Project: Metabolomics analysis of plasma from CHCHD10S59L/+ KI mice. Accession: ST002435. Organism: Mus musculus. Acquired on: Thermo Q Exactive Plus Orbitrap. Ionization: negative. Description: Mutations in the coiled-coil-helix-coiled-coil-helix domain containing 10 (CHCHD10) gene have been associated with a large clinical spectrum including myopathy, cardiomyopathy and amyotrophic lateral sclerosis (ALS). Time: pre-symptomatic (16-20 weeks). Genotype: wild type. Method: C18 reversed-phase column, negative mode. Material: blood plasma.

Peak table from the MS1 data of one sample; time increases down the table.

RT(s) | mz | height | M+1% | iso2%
726 | 380.281 | 1.5e5 | - | -
726 | 344.980 | 1.5e5 | - | -
727 | 280.984 | 1.3e5 | - | -
728 | 255.070 | 1.4e5 | - | -
728 | 146.960 | 5.5e5 | - | -
728 | 345.133 | 3.0e5 | 26 | -
728 | 369.227 | 1.1e5 | - | -
729 | 117.918 | 7.8e5 | - | -
729 | 115.907 | 1.5e5 | - | -
729 | 112.972 | 1.2e5 | - | -
729 | 145.050 | 4.0e5 | - | -
729 | 441.316 | 2.8e5 | - | -
729 | 407.281 | 1.8e5 | 29 | -
729 | 113.988 | 5.4e5 | - | -
729 | 115.932 | 1.4e5 | - | -
729 | 453.287 | 1.2e5 | - | -
729 | 112.997 | 1.2e5 | - | -
730 | 221.155 | 2.2e5 | - | -
731 | 298.157 | 2.1e5 | - | -
731 | 451.230 | 1.7e5 | 32 | -
731 | 241.181 | 3.0e5 | 16 | -
731 | 298.979 | 1.1e5 | - | -
731 | 383.242 | 4.9e5 | 22 | -
731 | 335.185 | 1.3e5 | - | -
732 | 201.113 | 2.4e5 | - | -
732 | 325.239 | 2.2e5 | 21 | -
732 | 379.211 | 2.8e5 | 21 | -
732 | 483.363 | 2.1e5 | - | -
732 | 323.185 | 1.3e5 | - | -
732 | 377.195 | 1.2e5 | - | -
732 | 301.239 | 5.2e5 | 19 | -
732 | 309.208 | 6.7e5 | 21 | -
733 | 415.271 | 4.4e5 | 23 | -
733 | 325.200 | 2.2e5 | 24 | -
733 | 387.115 | 1.5e5 | - | -
733 | 337.200 | 1.3e5 | - | -
733 | 269.213 | 5.2e5 | 19 | -
734 | 329.234 | 1.3e5 | - | -
735 | 485.217 | 4.9e5 | 28 | -
735 | 145.050 | 3.8e5 | - | -
735 | 507.198 | 1.2e5 | 35 | -
735 | 342.265 | 3.1e5 | 18 | -
735 | 365.141 | 1.5e5 | - | -
736 | 146.960 | 5.1e5 | - | -
736 | 313.203 | 1.5e5 | - | -
736 | 335.223 | 1.4e5 | - | -
737 | 171.102 | 2.6e5 | - | -
737 | 256.192 | 2.5e5 | - | -
737 | 118.926 | 3.4e5 | - | -
738 | 321.211 | 1.2e5 | - | -
738 | 291.197 | 1.1e5 | - | -
738 | 249.032 | 1.6e5 | - | -
738 | 229.181 | 3.9e5 | 16 | -
738 | 385.224 | 1.4e5 | 25 | -
738 | 341.234 | 1.4e5 | - | -
739 | 293.213 | 1.4e5 | - | -
739 | 329.198 | 1.6e5 | - | -
740 | 393.227 | 2.5e5 | 23 | -
740 | 295.228 | 1.8e5 | - | -
740 | 357.229 | 7.1e5 | 21 | -
740 | 379.211 | 2.2e5 | - | -
740 | 369.227 | 1.5e5 | - | -
741 | 301.239 | 4.7e5 | 18 | -
741 | 439.133 | 1.2e5 | - | -
741 | 343.249 | 1.3e5 | - | -
742 | 215.165 | 2.1e5 | - | -
742 | 383.242 | 4.7e5 | - | -
742 | 513.137 | 2.1e5 | - | -
742 | 451.230 | 1.8e5 | 21 | -
742 | 445.150 | 4.7e5 | - | -
742 | 393.250 | 4.5e5 | 22 | -
743 | 342.265 | 2.0e5 | - | -
743 | 241.181 | 5.8e5 | 18 | -
743 | 344.281 | 4.4e5 | - | -
744 | 313.182 | 2.9e5 | 23 | -
744 | 312.174 | 1.3e5 | - | -
744 | 114.933 | 5.6e5 | - | -
744 | 437.148 | 1.1e5 | - | -
744 | 375.177 | 3.9e5 | 18 | -
744 | 381.169 | 1.8e5 | - | -
744 | 443.165 | 1.5e5 | - | -
744 | 337.200 | 2.0e5 | - | -
745 | 417.229 | 6.0e5 | 33 | -
745 | 581.125 | 1.2e5 | - | -
745 | 257.213 | 2.7e5 | - | -
746 | 170.944 | 1.1e5 | - | -
746 | 311.180 | 1.7e5 | - | -
746 | 291.161 | 5.1e5 | 25 | -
746 | 322.887 | 1.5e5 | - | -
746 | 555.216 | 1.1e5 | - | -
747 | 359.148 | 1.1e5 | - | -
747 | 507.120 | 1.1e5 | - | -
747 | 323.223 | 3.5e5 | 21 | -
747 | 267.197 | 2.8e5 | - | -
748 | 131.943 | 6.0e5 | - | -
748 | 90.932 | 3.8e5 | - | -
748 | 458.863 | 1.3e5 | - | -
748 | 378.166 | 2.5e5 | - | -
748 | 146.960 | 6.9e5 | - | -
749 | 283.192 | 1.5e5 | - | -
